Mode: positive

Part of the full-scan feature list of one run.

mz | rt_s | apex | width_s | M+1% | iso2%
927.225 | 905 | 1.1e1 | 5 | - | -
165.990 | 905 | 3.5e1 | 14 | - | -
568.572 | 905 | 2.0e1 | 4 | - | -
638.645 | 905 | 1.1e1 | 6 | - | -
497.509 | 905 | 8.1e0 | 4 | - | -
560.523 | 906 | 1.4e1 | 5 | - | -
247.879 | 906 | 1.1e1 | 9 | - | -
436.381 | 906 | 9.1e0 | 4 | - | -
666.694 | 906 | 8.0e0 | 4 | - | -
154.968 | 906 | 1.8e1 | 3 | - | -
258.909 | 906 | 1.3e1 | 2 | - | -
313.901 | 907 | 2.0e1 | 4 | - | -
354.937 | 907 | 1.4e1 | 5 | - | -
301.146 | 907 | 8.1e0 | 5 | - | -
156.990 | 907 | 2.5e1 | 5 | - | -
537.511 | 907 | 1.2e1 | 8 | - | -
124.964 | 907 | 9.1e0 | 3 | - | -
631.622 | 907 | 8.1e0 | 5 | - | -
492.828 | 907 | 5.1e0 | 5 | - | -
703.574 | 907 | 5.1e0 | 5 | - | -
137.964 | 908 | 1.1e1 | 5 | - | -
541.557 | 908 | 9.1e0 | 6 | - | -
566.576 | 908 | 2.6e1 | 4 | - | -
480.447 | 908 | 1.6e1 | 4 | - | -
163.993 | 908 | 1.3e1 | 6 | - | -
113.524 | 908 | 1.0e1 | 4 | - | -
178.993 | 908 | 9.1e0 | 2 | - | -
128.952 | 908 | 7.1e0 | 3 | - | -
552.539 | 909 | 2.5e1 | 4 | - | -
112.739 | 909 | 7.8e0 | 6 | - | -
402.814 | 909 | 7.4e0 | 3 | - | -
138.981 | 909 | 3.2e1 | 15 | - | -
114.020 | 909 | 2.7e1 | 5 | - | -
565.534 | 909 | 1.0e1 | 3 | - | -
114.016 | 910 | 3.1e1 | 17 | - | -
580.591 | 910 | 2.4e1 | 6 | - | -
146.986 | 910 | 2.2e1 | 4 | - | -
182.187 | 910 | 1.2e1 | 8 | - | -
313.279 | 910 | 2.1e1 | 6 | - | -
443.313 | 910 | 6.1e0 | 4 | - | -
590.565 | 911 | 1.9e1 | 5 | 55 | -
102.507 | 911 | 1.6e1 | 18 | - | -
593.593 | 911 | 1.6e1 | 5 | - | -
567.566 | 911 | 1.5e1 | 6 | - | -
124.958 | 911 | 1.3e1 | 4 | - | -
484.487 | 911 | 1.3e1 | 4 | - | -
112.276 | 911 | 7.1e0 | 5 | - | -
113.966 | 911 | 3.0e1 | 6 | - | -
522.494 | 911 | 2.4e1 | 8 | - | -
632.605 | 911 | 1.4e1 | 7 | - | -
167.985 | 911 | 1.3e1 | 4 | - | -
101.972 | 911 | 1.0e1 | 8 | - | -
391.804 | 911 | 1.0e1 | 4 | - | -
109.518 | 911 | 9.1e0 | 4 | - | -
470.480 | 912 | 1.4e1 | 6 | - | -
207.021 | 912 | 1.1e1 | 4 | - | -
136.021 | 912 | 1.0e1 | 3 | - | -
286.908 | 912 | 3.1e1 | 18 | - | -
313.909 | 912 | 2.3e1 | 7 | - | -
117.964 | 912 | 2.3e1 | 5 | - | -
156.992 | 912 | 2.0e1 | 6 | - | -
506.474 | 912 | 1.4e1 | 9 | - | -
715.178 | 912 | 1.4e1 | 8 | - | -
147.951 | 912 | 1.2e1 | 4 | - | -
575.539 | 912 | 1.1e1 | 3 | - | -
928.270 | 912 | 1.1e1 | 5 | - | -
536.520 | 913 | 2.8e1 | 5 | - | -
568.576 | 913 | 1.8e1 | 6 | - | -
137.967 | 913 | 1.6e1 | 6 | - | -
927.241 | 913 | 1.6e1 | 9 | - | -
678.692 | 913 | 9.1e0 | 4 | - | -
402.828 | 913 | 8.1e0 | 5 | - | -
241.885 | 913 | 2.7e1 | 10 | - | -
140.961 | 913 | 2.0e1 | 4 | - | -
540.546 | 913 | 1.9e1 | 3 | - | -
620.614 | 913 | 1.8e1 | 4 | - | -
101.965 | 913 | 1.4e1 | 7 | - | -
616.586 | 913 | 1.4e1 | 7 | - | -
454.431 | 913 | 7.1e0 | 3 | - | -
480.455 | 914 | 1.0e1 | 4 | - | -
534.507 | 914 | 2.5e1 | 6 | - | -
596.598 | 914 | 1.9e1 | 6 | - | -
606.589 | 914 | 1.8e1 | 4 | - | -
341.893 | 914 | 1.4e1 | 4 | - | -
170.097 | 914 | 5.6e0 | 4 | - | -
494.817 | 915 | 2.5e1 | 8 | - | -
103.960 | 915 | 2.0e1 | 13 | - | -
111.759 | 915 | 9.1e0 | 5 | - | -
157.089 | 915 | 9.1e0 | 4 | - | -
552.562 | 915 | 2.5e1 | 4 | - | -
524.524 | 916 | 2.8e1 | 3 | - | -
567.558 | 916 | 1.0e1 | 3 | - | -
562.528 | 916 | 2.3e1 | 5 | - | -
632.616 | 916 | 1.8e1 | 4 | - | -
565.559 | 916 | 1.8e1 | 4 | - | -
662.636 | 916 | 1.6e1 | 4 | - | -
579.556 | 916 | 1.6e1 | 6 | - | -
105.959 | 916 | 1.1e1 | 4 | - | -
602.553 | 917 | 1.8e1 | 9 | - | -
182.191 | 917 | 1.2e1 | 10 | - | -
673.646 | 917 | 8.1e0 | 5 | - | -
626.622 | 917 | 1.4e1 | 4 | - | -
658.618 | 917 | 1.4e1 | 3 | - | -
483.460 | 917 | 7.7e0 | 4 | - | -
522.500 | 918 | 3.0e1 | 8 | - | -
576.542 | 918 | 2.9e1 | 9 | - | -
548.508 | 918 | 2.9e1 | 4 | - | -
610.622 | 918 | 2.0e1 | 4 | - | -
551.535 | 918 | 1.9e1 | 4 | - | -
563.532 | 918 | 1.3e1 | 3 | - | -
109.521 | 918 | 1.1e1 | 5 | - | -
513.522 | 918 | 1.1e1 | 7 | - | -
371.111 | 918 | 3.4e1 | 6 | - | -
646.639 | 918 | 1.7e1 | 6 | - | -
167.985 | 918 | 1.6e1 | 8 | - | -
592.577 | 919 | 3.0e1 | 10 | - | -
560.130 | 919 | 2.7e1 | 3 | - | -
561.131 | 919 | 1.8e1 | 5 | - | -
285.908 | 919 | 1.6e1 | 3 | - | -
111.404 | 919 | 9.1e0 | 5 | - | -
621.612 | 919 | 1.7e1 | 5 | - | -
630.596 | 919 | 1.5e1 | 6 | - | -
165.994 | 920 | 3.5e1 | 5 | - | -
524.515 | 920 | 3.3e1 | 8 | - | -
100.956 | 920 | 2.4e1 | 4 | - | -
560.523 | 920 | 1.9e1 | 5 | - | -
167.990 | 920 | 1.7e1 | 4 | - | -
651.661 | 920 | 1.2e1 | 8 | - | -
534.493 | 920 | 2.8e1 | 7 | - | -
536.518 | 920 | 2.7e1 | 5 | - | -
540.547 | 920 | 2.6e1 | 13 | - | -
102.127 | 920 | 2.2e1 | 2 | - | -
927.236 | 920 | 1.5e1 | 3 | - | -
541.543 | 920 | 1.3e1 | 4 | - | -
171.148 | 920 | 8.1e0 | 6 | - | -
338.344 | 921 | 2.9e1 | 8 | - | -
522.490 | 921 | 2.9e1 | 7 | - | -
111.881 | 921 | 1.3e1 | 3 | - | -
688.675 | 921 | 1.2e1 | 5 | - | -
682.613 | 921 | 8.1e0 | 7 | - | -
512.517 | 921 | 2.8e1 | 4 | - | -
646.629 | 921 | 2.0e1 | 4 | - | -
616.562 | 921 | 1.5e1 | 3 | - | -
495.808 | 921 | 8.1e0 | 6 | - | -
507.265 | 922 | 1.8e1 | 6 | - | -
506.461 | 922 | 1.6e1 | 3 | - | -
715.203 | 922 | 1.5e1 | 7 | - | -
573.526 | 922 | 1.0e1 | 5 | - | -
568.574 | 923 | 2.8e1 | 13 | - | -
100.960 | 923 | 2.3e1 | 8 | - | -
674.657 | 923 | 2.1e1 | 6 | - | -
647.614 | 923 | 1.4e1 | 5 | - | -
576.561 | 923 | 2.7e1 | 6 | - | -
650.647 | 923 | 2.5e1 | 4 | - | -
496.478 | 923 | 2.4e1 | 9 | - | -
117.963 | 923 | 2.3e1 | 9 | - | -
532.489 | 923 | 2.3e1 | 10 | - | -
511.501 | 923 | 1.6e1 | 5 | - | -
531.383 | 923 | 9.2e0 | 5 | - | -
550.535 | 924 | 3.8e1 | 4 | - | -
562.529 | 924 | 3.0e1 | 4 | - | -
700.680 | 924 | 1.0e1 | 5 | - | -
527.551 | 924 | 7.9e0 | 4 | - | -
549.519 | 924 | 1.8e1 | 6 | - | -
495.808 | 924 | 8.1e0 | 6 | - | -
634.625 | 925 | 2.5e1 | 7 | - | -
470.484 | 925 | 1.2e1 | 5 | - | -
112.110 | 925 | 8.4e0 | 4 | - | -
615.561 | 925 | 8.0e0 | 4 | - | -
651.676 | 925 | 1.6e1 | 5 | - | -
285.913 | 925 | 1.4e1 | 5 | - | -
556.488 | 926 | 8.1e0 | 5 | - | -
142.992 | 926 | 3.6e1 | 16 | - | -
512.513 | 926 | 2.4e1 | 5 | - | -
244.888 | 926 | 1.8e1 | 4 | - | -
383.276 | 926 | 1.4e1 | 5 | - | -
101.970 | 926 | 1.1e1 | 11 | - | -
228.191 | 926 | 9.1e0 | 4 | - | -
157.088 | 927 | 8.1e0 | 4 | - | -
602.568 | 927 | 2.6e1 | 8 | - | -
146.984 | 927 | 2.6e1 | 7 | - | -
686.631 | 927 | 1.5e1 | 3 | - | -
391.278 | 927 | 9.1e0 | 5 | - | -
111.642 | 927 | 7.1e0 | 4 | - | -
101.506 | 928 | 3.6e1 | 4 | - | -
558.493 | 928 | 1.6e1 | 3 | - | -
273.175 | 928 | 1.2e1 | 3 | - | -
535.504 | 928 | 1.2e1 | 4 | - | -
246.889 | 928 | 1.1e1 | 3 | - | -
578.568 | 928 | 3.7e1 | 8 | - | -
565.542 | 928 | 2.1e1 | 4 | - | -
224.988 | 928 | 1.7e1 | 3 | - | -
466.420 | 928 | 9.1e0 | 5 | - | -
188.976 | 928 | 8.0e0 | 6 | - | -
138.978 | 929 | 3.0e1 | 13 | - | -
286.907 | 929 | 2.0e1 | 3 | - | -
644.592 | 929 | 1.7e1 | 10 | - | -
570.454 | 929 | 1.7e1 | 5 | - | -
572.530 | 929 | 1.1e1 | 7 | - | -
101.508 | 930 | 3.8e1 | 14 | - | -
